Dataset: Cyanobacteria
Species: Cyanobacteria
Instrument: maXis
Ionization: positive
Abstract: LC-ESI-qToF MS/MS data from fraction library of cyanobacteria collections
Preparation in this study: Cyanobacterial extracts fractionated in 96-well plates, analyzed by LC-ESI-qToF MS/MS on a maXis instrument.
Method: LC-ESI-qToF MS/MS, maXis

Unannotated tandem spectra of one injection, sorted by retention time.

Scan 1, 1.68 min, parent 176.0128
78.873 [9] / 91.980 [8] / 97.996 [27] / 100.080 [8] / 101.004 [37] / 102.928 [7] / 106.923 [8] / 107.000 [99] / 107.996 [24] / 108.994 [11] / 110.995 [8] / 116.005 [100] / 117.002 [42] / 117.999 [8] / 124.016 [7] / 125.009 [36] / 126.007 [10] / 134.978 [9] / 137.001 [40] / 137.920 [10] / 137.997 [17] / 138.950 [7] / 138.998 [11] / 146.008 [66] / 146.061 [9] / 147.004 [25] / 156.964 [9] / 158.964 [9] / 161.042 [8] / 166.045 [7] / 174.170 [7]

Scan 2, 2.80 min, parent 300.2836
109.100 [23] / 137.135 [30] / 140.144 [100] / 141.151 [31] / 162.973 [60] / 164.112 [22] / 174.067 [28] / 182.080 [22] / 195.054 [26] / 201.100 [21] / 219.099 [69] / 220.095 [35] / 220.972 [24] / 222.970 [23] / 223.114 [26] / 235.172 [25] / 239.236 [27] / 240.990 [22] / 241.982 [27] / 247.101 [27] / 252.017 [28] / 252.042 [24] / 253.111 [24] / 253.203 [23] / 257.251 [27] / 257.979 [31] / 258.249 [28] / 258.996 [29] / 260.916 [22] / 263.733 [51] / 264.241 [29] / 264.901 [23] / 269.177 [26] / 282.072 [27] / 293.123 [25] / 298.348 [23]

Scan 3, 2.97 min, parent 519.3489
133.090 [13] / 138.061 [16] / 147.077 [13] / 148.114 [21] / 149.092 [14] / 164.109 [15] / 166.089 [12] / 201.137 [14] / 206.923 [14] / 208.144 [16] / 217.101 [15] / 218.119 [11] / 219.007 [14] / 229.100 [13] / 239.128 [13] / 243.102 [13] / 244.136 [12] / 253.166 [14] / 290.099 [12] / 298.101 [15] / 306.132 [22] / 307.141 [21] / 308.146 [100] / 309.151 [51] / 313.095 [14] / 332.110 [15] / 343.980 [18] / 409.972 [13] / 429.237 [13] / 439.312 [12] / 445.255 [13] / 466.209 [13] / 475.095 [14] / 498.497 [15] / 504.030 [13] / 517.326 [49]

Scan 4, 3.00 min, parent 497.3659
100.109 [8] / 107.082 [8] / 116.071 [15] / 121.097 [11] / 123.078 [8] / 125.100 [10] / 137.133 [10] / 149.182 [9] / 153.088 [11] / 163.145 [8] / 165.019 [9] / 165.049 [8] / 181.163 [8] / 212.202 [54] / 213.205 [15] / 223.004 [9] / 239.126 [8] / 266.157 [10] / 284.146 [22] / 286.166 [100] / 287.169 [14] / 298.067 [8] / 334.235 [8] / 358.132 [8] / 362.680 [10] / 368.289 [8] / 401.691 [9] / 413.185 [8] / 413.468 [8] / 413.707 [8] / 456.204 [9] / 494.269 [15] / 495.205 [8] / 495.257 [14] / 495.339 [9] / 497.361 [26]

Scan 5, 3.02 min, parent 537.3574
134.096 [13] / 143.087 [7] / 148.110 [8] / 157.013 [7] / 175.146 [9] / 179.070 [9] / 181.123 [8] / 188.076 [8] / 210.087 [7] / 211.100 [10] / 215.083 [8] / 225.062 [7] / 229.103 [10] / 229.125 [7] / 231.099 [7] / 249.138 [7] / 267.037 [9] / 277.093 [7] / 280.150 [8] / 306.136 [20] / 307.122 [7] / 308.114 [7] / 308.148 [72] / 309.151 [12] / 326.158 [38] / 328.156 [8] / 339.098 [7] / 343.199 [8] / 379.200 [8] / 379.913 [9] / 381.008 [7] / 473.319 [7] / 519.344 [7] / 534.322 [11] / 535.328 [47] / 537.350 [100]

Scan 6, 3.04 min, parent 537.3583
116.069 [3] / 174.107 [2] / 209.082 [2] / 211.093 [7] / 212.096 [3] / 221.142 [3] / 227.210 [2] / 229.103 [6] / 229.128 [3] / 306.035 [3] / 306.129 [9] / 308.147 [25] / 309.157 [5] / 319.184 [2] / 324.141 [6] / 326.157 [19] / 327.163 [4] / 335.859 [3] / 347.859 [3] / 356.027 [3] / 371.709 [3] / 389.145 [2] / 389.227 [3] / 393.088 [3] / 406.679 [2] / 413.125 [3] / 457.089 [3] / 470.985 [3] / 491.164 [3] / 508.050 [2] / 516.978 [2] / 528.488 [5] / 534.124 [3] / 534.297 [3] / 535.333 [27] / 537.352 [100]

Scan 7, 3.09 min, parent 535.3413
121.104 [5] / 138.049 [6] / 147.061 [5] / 164.069 [6] / 195.839 [6] / 201.928 [5] / 203.112 [6] / 209.077 [14] / 227.092 [19] / 229.102 [5] / 234.181 [8] / 248.160 [5] / 250.101 [5] / 253.150 [5] / 265.164 [5] / 269.292 [5] / 278.137 [8] / 291.022 [5] / 303.127 [7] / 306.132 [44] / 306.229 [5] / 308.146 [38] / 311.124 [5] / 324.142 [21] / 325.142 [8] / 325.195 [6] / 326.159 [23] / 344.069 [5] / 373.187 [5] / 395.284 [6] / 425.100 [6] / 428.006 [5] / 470.137 [6] / 528.478 [5] / 533.301 [25] / 535.335 [100]

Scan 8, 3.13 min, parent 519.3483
113.879 [1] / 138.050 [2] / 150.056 [1] / 195.107 [1] / 209.077 [4] / 210.085 [2] / 211.092 [5] / 212.102 [2] / 225.130 [1] / 226.009 [1] / 234.182 [2] / 250.098 [1] / 250.120 [1] / 252.960 [1] / 255.091 [1] / 262.137 [2] / 264.124 [2] / 306.131 [20] / 307.132 [6] / 308.147 [24] / 309.151 [4] / 310.150 [2] / 350.901 [1] / 354.274 [1] / 357.191 [1] / 421.273 [1] / 421.301 [1] / 461.011 [1] / 472.722 [1] / 475.195 [1] / 502.236 [1] / 516.243 [2] / 516.258 [1] / 517.245 [2] / 517.324 [77] / 519.341 [100]

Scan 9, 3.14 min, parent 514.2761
93.066 [10] / 116.071 [13] / 138.055 [12] / 156.137 [10] / 167.077 [9] / 175.148 [10] / 176.113 [10] / 177.121 [10] / 193.086 [11] / 195.174 [12] / 209.079 [23] / 212.199 [31] / 213.198 [17] / 220.134 [10] / 227.081 [11] / 231.174 [11] / 240.096 [17] / 275.039 [14] / 281.101 [10] / 300.143 [14] / 302.160 [18] / 304.168 [13] / 306.132 [100] / 307.139 [19] / 308.143 [13] / 349.240 [13] / 352.252 [12] / 354.271 [11] / 356.338 [12] / 401.324 [14] / 408.188 [15] / 410.205 [11] / 434.306 [10] / 477.314 [10] / 493.746 [11] / 495.349 [16]

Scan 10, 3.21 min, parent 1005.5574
259.781 [2] / 297.161 [2] / 305.910 [2] / 308.149 [2] / 325.235 [2] / 343.314 [2] / 421.065 [2] / 423.211 [2] / 425.220 [2] / 457.341 [2] / 458.252 [3] / 471.988 [2] / 481.218 [2] / 497.415 [2] / 500.239 [3] / 501.331 [10] / 502.334 [6] / 503.320 [2] / 513.375 [2] / 514.173 [2] / 514.268 [100] / 515.270 [40] / 516.271 [6] / 517.325 [4] / 519.336 [7] / 520.346 [6] / 528.280 [8] / 529.277 [3] / 530.229 [4] / 533.403 [2] / 539.191 [2] / 570.306 [2] / 649.193 [2] / 904.704 [2] / 911.356 [2] / 985.110 [2]

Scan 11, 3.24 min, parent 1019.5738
172.053 [1] / 266.113 [2] / 269.165 [1] / 295.149 [1] / 359.125 [1] / 362.716 [1] / 368.293 [2] / 421.688 [1] / 422.207 [1] / 425.989 [1] / 449.424 [1] / 480.286 [2] / 492.277 [2] / 501.327 [2] / 506.296 [2] / 514.197 [2] / 514.266 [9] / 514.983 [1] / 515.271 [4] / 517.306 [2] / 518.293 [1] / 519.343 [4] / 520.346 [2] / 527.233 [2] / 527.672 [2] / 528.282 [100] / 528.923 [2] / 529.287 [34] / 529.383 [1] / 530.240 [12] / 530.284 [8] / 531.245 [4] / 531.341 [1] / 532.236 [3] / 555.133 [1] / 777.419 [1]

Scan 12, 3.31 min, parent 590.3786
202.961 [8] / 237.068 [7] / 241.052 [9] / 259.153 [7] / 278.081 [7] / 282.130 [19] / 283.131 [7] / 285.170 [10] / 299.179 [19] / 308.142 [16] / 322.078 [7] / 329.151 [9] / 333.192 [8] / 334.125 [8] / 343.207 [8] / 367.452 [11] / 372.158 [8] / 373.187 [8] / 379.184 [65] / 380.188 [20] / 417.046 [10] / 417.208 [8] / 425.134 [9] / 488.105 [7] / 492.184 [9] / 493.244 [8] / 501.062 [8] / 514.269 [13] / 521.341 [7] / 523.046 [7] / 573.257 [7] / 573.324 [8] / 576.760 [8] / 588.300 [8] / 590.378 [100]

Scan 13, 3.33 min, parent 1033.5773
134.093 [4] / 148.112 [8] / 160.949 [4] / 267.132 [5] / 385.157 [5] / 393.200 [4] / 410.030 [4] / 420.124 [4] / 438.232 [4] / 462.844 [4] / 467.053 [4] / 492.278 [11] / 493.294 [4] / 513.661 [5] / 515.269 [4] / 515.285 [4] / 527.435 [5] / 528.282 [100] / 529.284 [45] / 530.239 [11] / 530.282 [15] / 531.295 [8] / 544.254 [29] / 545.156 [6] / 545.265 [15] / 546.243 [6] / 547.388 [4] / 550.213 [4] / 553.153 [5] / 574.322 [4] / 629.295 [5] / 679.494 [5] / 767.103 [5] / 826.152 [4] / 986.024 [4] / 993.817 [4]

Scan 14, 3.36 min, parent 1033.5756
143.070 [3] / 148.112 [3] / 240.097 [3] / 252.072 [4] / 305.131 [4] / 322.118 [3] / 334.407 [3] / 337.171 [3] / 366.158 [3] / 368.301 [3] / 381.177 [3] / 437.247 [3] / 442.881 [4] / 488.294 [3] / 497.848 [3] / 498.848 [4] / 499.297 [3] / 507.265 [4] / 514.248 [3] / 528.283 [100] / 529.286 [32] / 530.289 [14] / 531.243 [3] / 544.258 [6] / 545.265 [4] / 548.786 [3] / 550.998 [4] / 554.244 [5] / 561.364 [3] / 567.955 [4] / 579.369 [3] / 591.249 [3] / 849.286 [3] / 867.867 [3] / 956.766 [4] / 990.885 [4]

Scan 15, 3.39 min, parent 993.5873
148.115 [3] / 192.951 [1] / 250.795 [2] / 308.159 [1] / 346.186 [1] / 362.936 [1] / 377.263 [1] / 384.088 [1] / 419.358 [1] / 436.697 [1] / 439.821 [2] / 460.839 [2] / 486.279 [3] / 486.372 [2] / 487.284 [1] / 487.884 [1] / 488.098 [1] / 488.299 [100] / 489.223 [2] / 489.303 [34] / 490.304 [6] / 491.284 [2] / 491.886 [1] / 494.431 [2] / 500.307 [1] / 501.329 [9] / 502.281 [2] / 504.268 [2] / 504.374 [1] / 506.306 [12] / 507.306 [3] / 508.290 [2] / 528.283 [6] / 529.290 [5] / 545.566 [2] / 584.933 [1]

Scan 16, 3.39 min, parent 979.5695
134.093 [4] / 148.110 [5] / 247.182 [5] / 248.186 [5] / 306.938 [5] / 318.138 [5] / 357.415 [4] / 391.234 [5] / 418.235 [4] / 422.218 [5] / 437.229 [7] / 447.272 [5] / 448.261 [5] / 462.066 [4] / 472.199 [5] / 474.294 [9] / 475.293 [4] / 475.346 [5] / 476.327 [5] / 478.275 [9] / 488.296 [100] / 489.302 [36] / 490.300 [15] / 492.291 [5] / 493.288 [11] / 501.331 [7] / 504.267 [4] / 506.304 [8] / 514.270 [23] / 514.316 [5] / 519.344 [8] / 574.284 [4] / 587.578 [5] / 598.067 [6] / 655.743 [5] / 811.883 [5]

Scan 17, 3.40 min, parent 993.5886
133.152 [2] / 148.115 [4] / 308.984 [1] / 310.957 [1] / 376.974 [1] / 380.249 [1] / 395.033 [1] / 425.136 [1] / 486.283 [2] / 487.274 [2] / 488.103 [1] / 488.299 [100] / 488.365 [2] / 488.723 [2] / 489.125 [1] / 489.301 [27] / 490.302 [9] / 491.314 [2] / 501.330 [3] / 502.293 [1] / 503.030 [2] / 504.265 [2] / 505.277 [1] / 505.319 [2] / 506.307 [11] / 507.302 [4] / 508.318 [2] / 509.320 [1] / 514.270 [2] / 528.283 [6] / 529.287 [4] / 530.297 [1] / 531.286 [1] / 609.311 [1] / 914.914 [1] / 971.154 [1]

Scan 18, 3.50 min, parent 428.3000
67.044 [5] / 69.947 [6] / 95.894 [6] / 111.081 [6] / 111.117 [7] / 116.071 [5] / 125.098 [6] / 128.116 [7] / 129.847 [5] / 139.153 [7] / 142.122 [12] / 147.013 [6] / 156.137 [23] / 167.067 [5] / 170.152 [15] / 177.158 [5] / 185.080 [10] / 185.174 [5] / 226.215 [100] / 227.221 [24] / 232.133 [5] / 250.937 [5] / 254.166 [5] / 259.004 [7] / 290.038 [6] / 292.928 [6] / 326.214 [6] / 330.052 [6] / 335.198 [6] / 345.114 [5] / 350.189 [5] / 366.281 [5] / 393.284 [6] / 405.292 [7] / 410.274 [5] / 425.196 [9]

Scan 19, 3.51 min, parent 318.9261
137.122 [5] / 147.953 [6] / 162.973 [100] / 163.975 [5] / 180.014 [8] / 180.838 [6] / 180.981 [10] / 182.985 [6] / 183.979 [5] / 203.033 [7] / 209.148 [7] / 211.154 [9] / 211.990 [5] / 234.083 [6] / 240.990 [45] / 253.193 [6] / 259.174 [6] / 288.197 [5] / 289.079 [7] / 295.122 [5] / 303.245 [6] / 308.167 [5] / 310.186 [7] / 315.942 [5] / 317.136 [14] / 317.195 [7]

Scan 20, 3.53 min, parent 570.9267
100.111 [9] / 123.083 [11] / 130.008 [9] / 158.120 [11] / 185.047 [9] / 203.025 [9] / 213.212 [10] / 221.082 [9] / 260.901 [8] / 309.182 [9] / 316.930 [100] / 317.310 [9] / 317.928 [47] / 318.927 [68] / 319.934 [8] / 328.779 [8] / 331.099 [9] / 334.935 [19] / 336.939 [20] / 357.211 [10] / 368.307 [10] / 370.885 [9] / 383.307 [9] / 401.131 [12] / 404.132 [9] / 443.192 [17] / 469.248 [9] / 472.655 [11] / 497.896 [8] / 505.190 [9] / 521.242 [11] / 526.328 [8] / 545.476 [8] / 567.405 [15] / 569.309 [10] / 570.930 [51]

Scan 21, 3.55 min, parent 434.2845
103.132 [8] / 125.094 [8] / 132.033 [8] / 156.135 [6] / 162.974 [6] / 173.083 [8] / 209.075 [13] / 211.013 [6] / 213.047 [8] / 216.948 [7] / 219.100 [8] / 227.159 [7] / 247.204 [6] / 248.195 [14] / 249.204 [10] / 259.114 [7] / 297.082 [8] / 303.180 [6] / 340.106 [12] / 357.226 [7] / 363.143 [6] / 378.264 [7] / 386.876 [7] / 414.255 [6] / 430.439 [7] / 432.249 [6] / 432.275 [9] / 434.288 [100]

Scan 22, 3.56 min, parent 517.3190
131.047 [7] / 133.096 [4] / 135.006 [5] / 148.111 [5] / 183.115 [5] / 187.873 [5] / 190.125 [6] / 194.190 [4] / 199.045 [5] / 202.125 [4] / 209.077 [9] / 211.097 [5] / 212.057 [4] / 212.095 [5] / 231.116 [4] / 265.132 [5] / 291.174 [8] / 300.911 [5] / 305.116 [4] / 306.132 [17] / 307.131 [10] / 308.146 [15] / 309.148 [6] / 312.888 [4] / 337.181 [6] / 365.152 [4] / 418.111 [4] / 438.815 [5] / 452.013 [4] / 457.538 [7] / 473.131 [4] / 500.319 [6] / 503.314 [4] / 514.371 [6] / 515.304 [22] / 517.323 [100]

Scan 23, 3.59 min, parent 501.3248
116.071 [10] / 126.061 [14] / 133.084 [10] / 148.110 [25] / 193.057 [14] / 193.085 [11] / 206.116 [10] / 214.991 [10] / 234.177 [10] / 245.081 [8] / 260.165 [8] / 263.107 [9] / 274.145 [9] / 286.161 [8] / 288.168 [8] / 290.128 [10] / 292.160 [12] / 294.139 [16] / 367.246 [8] / 389.251 [12] / 396.219 [11] / 404.274 [36] / 405.164 [8] / 405.289 [9] / 411.170 [8] / 418.872 [8] / 427.348 [11] / 434.274 [8] / 444.048 [14] / 457.218 [14] / 457.997 [9] / 470.317 [9] / 498.300 [12] / 499.271 [8] / 499.316 [26] / 501.329 [100]

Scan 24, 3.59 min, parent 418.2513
149.047 [5] / 156.155 [5] / 164.050 [6] / 170.153 [6] / 179.066 [6] / 192.063 [6] / 193.047 [17] / 204.104 [7] / 248.197 [5] / 267.925 [6] / 296.201 [5] / 296.914 [6] / 297.154 [5] / 309.185 [5] / 310.033 [5] / 311.141 [5] / 318.924 [5] / 333.199 [5] / 378.035 [5] / 397.230 [5] / 399.258 [5] / 418.255 [100]

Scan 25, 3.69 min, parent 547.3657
100.112 [24] / 116.970 [7] / 133.090 [7] / 182.196 [6] / 184.143 [7] / 204.111 [6] / 213.195 [20] / 224.161 [6] / 241.190 [30] / 259.099 [6] / 261.906 [7] / 266.121 [10] / 280.187 [13] / 306.209 [7] / 308.882 [7] / 311.234 [100] / 312.239 [10] / 336.153 [11] / 365.909 [6] / 368.292 [38] / 369.286 [6] / 380.737 [7] / 404.272 [8] / 423.164 [9] / 424.322 [8] / 429.862 [6] / 432.299 [7] / 447.178 [7] / 467.285 [6] / 478.652 [6] / 485.766 [7] / 490.928 [8] / 501.331 [16] / 544.245 [6] / 544.353 [12] / 547.369 [19]

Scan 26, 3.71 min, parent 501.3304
83.030 [1] / 105.074 [1] / 139.057 [1] / 140.058 [1] / 171.117 [1] / 180.157 [1] / 190.128 [1] / 193.087 [2] / 194.085 [1] / 194.191 [1] / 206.117 [1] / 207.118 [1] / 212.203 [1] / 226.951 [1] / 251.917 [1] / 256.259 [1] / 264.122 [1] / 289.125 [1] / 290.137 [6] / 291.139 [2] / 301.153 [2] / 305.917 [1] / 320.169 [1] / 321.193 [1] / 332.325 [1] / 369.109 [1] / 382.124 [1] / 386.267 [2] / 388.266 [1] / 404.277 [12] / 405.279 [4] / 473.329 [1] / 483.323 [2] / 484.313 [2] / 499.314 [12] / 501.329 [100]

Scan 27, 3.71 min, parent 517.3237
106.070 [5] / 116.072 [5] / 126.053 [5] / 160.079 [5] / 162.931 [6] / 167.108 [5] / 181.085 [5] / 202.120 [5] / 209.080 [5] / 211.100 [5] / 220.093 [11] / 238.102 [5] / 278.134 [8] / 282.254 [5] / 287.982 [4] / 288.138 [5] / 291.172 [5] / 299.185 [5] / 306.130 [28] / 307.136 [8] / 309.153 [9] / 319.179 [5] / 324.880 [4] / 357.162 [5] / 370.245 [5] / 375.224 [10] / 376.285 [5] / 400.245 [8] / 413.281 [5] / 437.194 [7] / 440.283 [5] / 494.173 [7] / 501.330 [11] / 515.118 [4] / 515.309 [39] / 517.320 [100]

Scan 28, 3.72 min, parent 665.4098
149.019 [5] / 153.058 [5] / 167.123 [6] / 189.144 [7] / 214.074 [7] / 218.122 [7] / 245.079 [6] / 302.924 [6] / 306.167 [6] / 335.240 [6] / 409.148 [6] / 413.278 [5] / 437.197 [6] / 466.136 [6] / 513.552 [6] / 515.316 [6] / 526.150 [5] / 526.876 [8] / 530.898 [9] / 531.829 [8] / 540.787 [6] / 542.825 [6] / 542.913 [5] / 589.145 [6] / 647.401 [7] / 663.398 [8] / 665.405 [100]

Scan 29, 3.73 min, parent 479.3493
73.087 [3] / 98.999 [3] / 109.101 [7] / 111.085 [3] / 116.069 [5] / 125.096 [4] / 136.035 [3] / 138.127 [4] / 156.136 [7] / 163.147 [6] / 164.150 [4] / 166.121 [5] / 173.101 [3] / 184.133 [19] / 202.144 [3] / 210.185 [3] / 212.200 [15] / 213.202 [5] / 253.191 [7] / 266.138 [6] / 268.156 [22] / 281.186 [6] / 299.143 [3] / 299.197 [11] / 316.177 [3] / 335.185 [3] / 336.286 [4] / 341.230 [3] / 364.283 [16] / 365.291 [9] / 382.297 [6] / 433.343 [5] / 434.339 [4] / 446.340 [3] / 477.341 [4] / 479.348 [100]

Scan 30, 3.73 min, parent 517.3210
97.029 [5] / 126.169 [4] / 146.067 [4] / 154.138 [5] / 162.094 [5] / 186.923 [5] / 190.118 [4] / 195.082 [5] / 209.079 [10] / 220.094 [5] / 248.163 [5] / 259.896 [5] / 290.140 [5] / 306.133 [14] / 306.201 [5] / 307.094 [4] / 307.141 [5] / 308.144 [4] / 359.859 [6] / 391.157 [4] / 398.245 [5] / 400.245 [9] / 401.266 [5] / 405.276 [6] / 418.713 [5] / 420.273 [9] / 430.914 [4] / 437.202 [13] / 440.099 [5] / 445.886 [4] / 454.732 [4] / 471.794 [5] / 482.280 [5] / 487.156 [4] / 515.311 [38] / 517.320 [100]
